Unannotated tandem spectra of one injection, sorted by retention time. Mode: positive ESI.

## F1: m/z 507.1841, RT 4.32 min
113.9607 29
159.0035 13
172.1167 13
172.9430 32
181.1041 14
195.0123 14
225.1369 13
229.9396 22
231.9768 13
234.9484 13
252.9640 26
253.1859 13
254.9867 13
270.1897 13
309.1583 19
311.1029 15
311.1989 13
343.1342 31
363.1793 14
363.2021 14
378.1089 14
407.1273 17
408.1228 27
425.1355 15
426.1389 17
441.1093 15
443.1429 100
444.1498 31
459.1120 37
460.1164 14
461.1438 24
464.1263 15
466.1472 17
466.1862 16
484.1720 41
507.1917 16

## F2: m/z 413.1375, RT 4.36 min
88.9682 7
93.0653 5
142.9383 100
144.9257 6
148.1153 7
160.9467 6
161.1314 12
178.9587 9
180.0905 7
186.1103 3
198.1416 10
199.2038 4
199.9435 6
212.1197 8
213.1675 5
215.1670 7
227.1424 7
237.1059 7
242.9745 3
244.1416 9
254.1983 17
272.2168 21
315.1157 5
320.0556 11
322.0306 13
322.2139 7
326.6540 11
336.8994 5
353.1710 5
353.2691 7
370.1647 5
371.1891 9
375.2681 8
411.2677 2
413.1366 20

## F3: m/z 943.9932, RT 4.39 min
187.1488 8
195.1125 10
197.0447 6
215.0528 7
237.0377 6
244.1432 6
259.0396 7
271.2098 10
281.0910 8
300.0638 6
323.1299 9
389.0324 9
416.7532 7
420.9074 7
423.9418 7
428.2657 10
479.9707 8
504.8765 6
517.1073 10
534.2760 7
542.9059 9
558.7957 7
572.0598 7
577.1812 7
590.7326 7
633.1918 7
666.6140 10
673.1227 7
675.1868 7
724.8582 9
735.3149 8
757.0347 7
767.0675 6
805.6004 7
923.0302 7
943.9991 100

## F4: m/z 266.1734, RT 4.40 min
95.0839 11
107.0839 17
118.9240 12
140.9585 13
144.9902 7
149.0069 4
169.1227 18
204.9729 10
205.0462 12
205.1265 11
209.0427 9
229.1269 13
231.0641 8
266.1760 100

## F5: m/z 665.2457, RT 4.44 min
121.9907 8
135.0003 8
148.0716 8
151.0750 8
160.0771 14
161.0753 11
161.1125 8
187.0861 13
188.0715 59
189.0732 9
221.1169 9
226.1038 8
233.0935 15
269.0889 12
272.0826 11
283.1077 12
299.1396 9
313.9993 8
315.0964 64
315.1322 90
316.1477 25
333.1093 100
334.1106 39
341.1124 8
342.9096 11
345.1743 9
443.1507 12
474.7909 8
529.2042 10
530.2043 8
546.9503 9
611.1501 8
614.2568 10
629.2221 18
635.6414 11
648.2398 10

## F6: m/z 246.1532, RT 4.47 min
80.9468 13
96.9224 11
109.0590 18
124.0680 4
124.0857 14
132.8617 20
142.1558 12
143.1606 10
143.9926 14
162.0096 13
165.9751 10
177.0014 10
181.0417 8
200.1480 23
204.0204 15
204.0693 4
205.1275 8
220.0081 8
226.2182 24
227.1849 13
228.1772 8
229.1243 54
238.8881 16
246.1514 100

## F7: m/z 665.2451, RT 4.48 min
101.0231 7
163.0598 6
163.0890 6
172.0739 8
173.0797 6
174.0811 6
187.0884 10
188.0703 33
190.0779 6
205.0971 8
215.1245 9
221.1339 7
225.0372 6
232.0898 11
233.0914 9
238.1076 6
241.0992 15
253.1002 11
255.0746 6
273.0873 6
291.0968 9
314.0495 7
314.9906 7
315.0927 48
315.1341 69
316.1355 7
316.1600 7
333.1076 100
334.1091 10
335.1082 8
338.1317 6
443.1439 17
512.2327 6
529.2041 20
629.2310 6
665.2428 7

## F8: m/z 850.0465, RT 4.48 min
84.0824 13
123.1158 11
129.1019 10
153.0985 25
155.0371 11
185.1350 14
193.9993 12
201.1067 10
206.1064 11
227.9266 15
248.9137 11
284.2368 16
298.1736 12
299.9395 15
313.1348 12
315.0072 12
339.9264 11
344.9877 10
411.9401 11
448.2448 12
466.9284 16
553.0648 10
587.1270 11
596.3150 11
629.0193 14
672.0183 15
675.9827 24
676.9904 11
807.8827 12
807.9517 16
808.0017 100
808.3115 11
811.0201 11
836.0837 18
846.3760 13
850.0491 16

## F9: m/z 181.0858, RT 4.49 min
81.0682 5
97.9672 7
105.0407 6
113.9637 6
121.0226 10
123.0438 9
123.9994 8
124.0511 5
130.9659 6
134.9305 6
135.0824 7
139.0381 16
139.9540 7
140.0224 4
141.9577 31
145.0545 8
146.0441 7
152.0665 4
153.0724 19
153.1043 6
154.0636 5
156.1407 7
157.9749 6
159.9695 18
162.0652 8
163.0739 15
164.1113 6
181.0844 100

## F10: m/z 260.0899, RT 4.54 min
80.9474 8
82.9743 9
120.9410 9
131.0003 8
154.9321 9
158.9970 11
160.9972 4
165.1253 7
174.9921 11
176.9796 7
205.9905 6
206.9562 7
207.2182 5
223.1570 9
225.8869 15
236.9840 12
237.0244 12
238.0636 14
243.0897 9
260.0887 100

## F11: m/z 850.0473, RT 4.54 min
125.0495 10
163.0693 5
167.1257 6
171.9063 7
175.9878 12
181.0677 8
202.9732 5
203.1064 6
217.1322 5
222.9258 7
238.9657 7
245.9303 6
257.0658 8
285.2536 6
299.9324 11
335.9817 6
368.7343 5
418.1984 6
458.7499 5
484.8771 8
525.7796 8
528.8363 7
559.9285 8
639.6414 5
640.7689 6
647.5677 7
663.0771 5
663.6614 7
679.0248 7
701.9115 6
710.2275 6
808.0036 100
808.9984 12
809.9787 5
846.8511 6
850.0370 19

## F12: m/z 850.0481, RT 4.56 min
103.9887 8
120.0817 16
160.0874 8
165.9567 6
184.0669 6
199.0690 6
229.1063 6
230.9505 8
240.1280 6
241.0884 6
247.9299 6
260.9607 11
320.9214 8
322.9369 6
330.1211 6
348.9862 6
376.9644 7
395.2290 6
411.9380 8
453.1037 6
487.9667 7
491.2385 7
512.9093 6
542.9287 6
592.9864 6
633.9563 6
656.0012 6
657.5425 6
658.7871 8
675.9842 13
705.0793 6
712.8550 6
739.0112 9
808.0045 100
808.9996 15
850.0540 33

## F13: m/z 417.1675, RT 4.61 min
95.0836 15
112.0499 16
123.0173 13
134.9992 11
140.9185 12
142.9381 100
154.8983 11
154.9970 10
159.1140 9
161.1307 9
170.0865 13
175.1453 11
184.8837 9
195.0999 15
198.1646 15
198.9783 15
205.1212 11
232.0336 9
239.0370 16
257.2281 13
263.1053 10
275.2499 11
283.0850 10
294.1046 15
296.8485 12
299.0397 12
356.1692 11
356.2225 13
383.1393 20
393.8715 13
414.2597 14
414.7007 11
415.1515 10
415.1944 10
415.2487 9
417.1706 29

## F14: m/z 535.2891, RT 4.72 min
141.0170 9
147.1174 5
163.0013 6
197.1544 5
215.1088 5
227.0078 6
228.1868 4
248.9898 5
253.0703 6
256.1253 6
262.8935 5
293.1151 7
299.0313 5
313.2087 7
324.9190 6
329.1632 5
355.1636 7
359.1957 6
359.2548 100
360.0911 4
360.2500 12
361.2671 12
362.2357 4
372.9076 5
401.9363 5
484.2460 6
485.7525 6
491.0363 7
492.4964 6
496.0915 5
508.2244 5
524.2248 6
528.3362 5
533.2053 6
533.2531 9
535.2923 64

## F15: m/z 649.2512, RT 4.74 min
115.0776 7
147.1220 6
169.0990 7
189.0641 8
196.2189 6
206.0835 8
212.1275 13
215.0797 8
231.1140 11
233.1010 7
234.8736 7
240.1288 6
254.1064 8
255.1175 10
271.1431 9
284.1101 7
292.9550 8
299.0873 9
299.1381 100
300.1412 33
301.0762 9
301.1402 14
336.1454 7
354.8862 8
359.3010 7
366.1231 7
424.0625 7
428.1787 6
437.2681 7
445.1647 9
479.1248 10
514.2248 15
571.1442 7
588.1802 12
602.5759 11
625.2760 7

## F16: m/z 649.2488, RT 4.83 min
89.0628 12
104.1068 13
121.0920 14
137.1553 12
161.0737 13
163.0838 15
177.0518 13
211.1212 13
212.1303 12
225.0860 13
227.1183 10
228.1045 19
240.1167 14
243.1178 13
255.1115 29
271.1435 23
272.1516 19
281.1317 15
282.1362 14
293.1131 13
299.1391 100
300.1452 23
316.8811 11
320.8141 11
345.1505 15
405.9894 13
409.1411 14
437.1744 13
455.0428 11
472.2914 20
477.3418 12
530.2531 12
559.1606 14
613.2017 12
615.0834 15
617.2623 14

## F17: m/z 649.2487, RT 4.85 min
84.0818 11
136.9184 11
153.0756 11
199.0239 10
216.1812 11
229.0982 10
232.1062 15
241.0961 22
246.0703 13
252.0318 12
254.1978 13
271.0864 10
299.1392 100
299.2053 11
302.1314 12
315.1288 15
315.3639 11
316.1537 13
333.1087 16
359.1580 11
398.1147 13
431.2600 15
438.7464 14
445.1634 30
459.1959 11
469.0732 14
472.3047 14
473.3201 17
475.3018 10
476.3425 11
492.9963 18
496.2486 10
549.6011 14
589.2062 12
629.3977 11
643.7595 13

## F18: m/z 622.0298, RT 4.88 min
112.9523 2
124.0820 3
158.0806 4
167.0204 3
184.0780 2
198.1080 2
211.1488 2
226.9139 2
228.9093 3
229.9232 3
241.9510 3
243.9400 4
247.9309 2
257.2303 3
289.9390 4
290.0055 3
297.9539 2
329.9654 2
331.9547 2
339.2678 6
353.9526 2
371.9591 2
378.4637 3
393.9510 2
414.3055 9
415.3041 5
432.3151 12
450.3191 4
457.9827 2
477.9908 3
521.1221 2
522.8466 4
540.0044 12
558.0151 3
607.0193 2
622.0298 100

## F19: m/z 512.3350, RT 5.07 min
76.0374 8
121.1002 7
132.1017 16
184.0296 11
184.0728 100
185.0854 21
187.1490 16
189.1594 9
213.9677 11
219.0957 8
219.9728 13
226.9384 10
228.8349 8
231.1217 15
242.8999 10
244.1247 10
254.2039 8
271.2020 10
303.1027 10
315.0781 6
317.2155 11
319.2262 10
325.9158 16
339.8174 8
342.8954 9
357.2899 8
375.4389 11
391.0682 5
414.9340 4
421.2367 7
431.2977 9
495.9045 5
498.0180 4
498.4327 6
504.1945 10
512.3281 51

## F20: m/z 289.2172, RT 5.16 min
83.0496 8
86.0952 6
97.0679 30
109.0626 15
112.9922 8
124.9902 7
131.0035 11
143.0722 7
145.1031 7
165.0314 8
165.1248 9
166.0977 7
171.1134 12
172.9457 9
175.1098 17
177.1295 5
177.1622 10
187.8876 8
187.9765 8
189.1634 6
191.0754 9
210.9704 11
243.0197 6
248.1336 9
253.1897 6
264.9669 10
271.2015 12
289.2174 100

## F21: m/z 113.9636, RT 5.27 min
90.9484 7
113.9625 100

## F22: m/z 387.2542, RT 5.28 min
79.0555 7
123.0814 11
124.0810 6
135.1168 7
149.0623 9
158.1003 8
165.0168 9
169.1468 9
171.1226 9
187.0954 7
189.1286 6
193.0640 12
193.1693 10
227.1386 8
236.0315 8
241.2031 9
245.1586 9
246.1539 6
247.1497 7
254.1689 6
261.1879 11
264.9398 6
269.9959 7
273.1423 7
274.0981 8
278.9990 8
284.9246 6
309.2226 7
319.2156 8
325.2203 7
342.2654 9
349.9313 6
351.2267 14
369.2393 37
370.2393 13
387.2573 100

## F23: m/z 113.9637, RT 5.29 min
90.9491 8
113.9628 100

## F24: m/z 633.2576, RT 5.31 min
115.9566 18
134.0670 23
144.0815 16
161.0580 17
164.1256 17
165.1017 18
172.0742 25
172.1107 22
188.1098 17
215.0832 19
224.1078 17
225.1088 29
228.1207 20
252.2318 17
255.1092 36
257.1364 17
267.9538 19
269.0941 17
291.0539 17
299.1466 48
301.1196 27
312.1948 16
317.1322 16
340.1658 22
353.1711 20
407.1366 18
444.1540 18
468.7728 17
502.3612 21
508.7621 17
542.2869 19
568.0671 29
601.2870 17
617.2777 20
627.0800 20
633.2593 100

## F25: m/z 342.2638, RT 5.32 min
85.0282 52
95.0840 4
107.0877 3
118.9979 3
136.0118 4
144.0989 3
161.0810 2
169.0127 3
172.9548 4
177.0914 1
180.1374 4
182.1628 4
195.0269 2
215.9299 2
219.9204 3
220.8096 3
240.1344 3
240.2312 32
241.2373 16
242.9914 3
272.0099 3
275.0331 3
281.7069 4
283.1938 16
285.1866 2
287.1604 3
308.2120 2
326.2767 3
327.0103 4
328.0959 3
338.0020 4
342.2668 100

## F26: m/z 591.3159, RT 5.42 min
117.0729 18
134.0967 15
137.0039 11
144.0752 19
163.0861 14
184.0708 17
199.0282 27
214.1326 13
255.2130 24
273.2237 11
281.0303 14
325.1552 13
345.2184 10
354.9525 12
377.2291 13
400.2946 11
400.8419 11
415.2774 14
437.1714 11
440.0549 11
465.2675 15
469.8552 13
469.8960 12
473.2759 22
490.1028 20
490.2818 12
490.8207 12
492.0557 12
530.0079 10
554.0162 11
565.0764 14
565.9592 11
571.1905 13
585.2733 12
589.2912 11
591.3143 100

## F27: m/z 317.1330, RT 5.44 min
101.0256 38
111.0799 16
130.0630 17
135.0902 17
143.0772 18
149.0740 13
151.0512 18
160.0807 20
163.0912 20
166.9796 16
173.0760 14
173.1064 17
192.0574 15
205.0992 18
205.9582 15
206.1036 17
225.0420 17
225.0890 15
227.0973 16
229.0941 30
238.1247 16
240.1213 22
246.9204 15
250.1043 18
253.1356 22
256.2624 17
257.2474 21
259.1035 15
265.9432 15
279.1347 15
287.1388 14
290.1119 14
299.1033 29
299.1377 100
300.1440 52
317.1329 42

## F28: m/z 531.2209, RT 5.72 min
104.1097 8
124.9977 21
140.0576 8
151.1151 6
184.0753 13
187.0557 5
191.1057 6
210.0829 7
215.0538 6
216.8904 5
243.0533 7
252.0600 6
257.0493 6
285.0051 6
299.7935 6
301.1133 6
307.0402 5
309.1798 7
322.0370 7
331.1281 8
340.8665 7
341.1732 6
347.0294 7
348.9821 6
355.1506 8
355.1870 34
356.1927 25
394.6879 9
413.9280 8
414.7391 11
437.2523 6
447.1721 6
463.2248 7
518.3467 5
528.2515 5
531.2176 100

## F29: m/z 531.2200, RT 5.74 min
80.9462 3
102.0679 3
104.1071 10
134.9957 7
141.0162 3
184.0734 23
185.0731 6
187.1403 4
191.1045 3
199.0097 4
205.1278 4
215.0595 3
287.2112 6
294.3016 3
299.0636 3
307.0927 3
309.1898 19
326.1555 3
334.8322 3
334.8828 3
355.1847 32
356.1822 6
361.1634 4
396.2168 3
413.0968 5
419.2056 3
430.0764 3
451.4986 4
463.7612 3
475.1490 3
497.1840 3
498.5014 4
513.1625 3
528.4058 3
529.2870 3
531.2216 100

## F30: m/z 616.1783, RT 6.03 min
87.0940 9
204.9700 8
220.0082 11
240.8492 8
267.9397 15
270.9806 9
287.9466 9
289.9536 8
301.0940 8
313.2582 8
321.1706 7
327.9611 8
335.0079 9
345.1596 9
348.1815 11
349.9597 8
358.0684 8
360.7954 9
399.1165 9
409.0292 7
455.9780 11
464.1969 10
470.0244 8
496.1534 10
497.1457 10
498.0924 9
498.1497 54
499.0595 8
556.1797 8
557.1596 37
557.2020 13
558.1706 22
559.1578 11
594.5976 8
610.3738 8
616.1721 100

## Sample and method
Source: Homo sapiens
Acquired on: maXis 4G
Preparation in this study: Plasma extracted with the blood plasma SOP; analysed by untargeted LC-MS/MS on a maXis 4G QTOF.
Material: blood plasma
Clinical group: healthy
Project: Nobel twin study blood plasma
Repository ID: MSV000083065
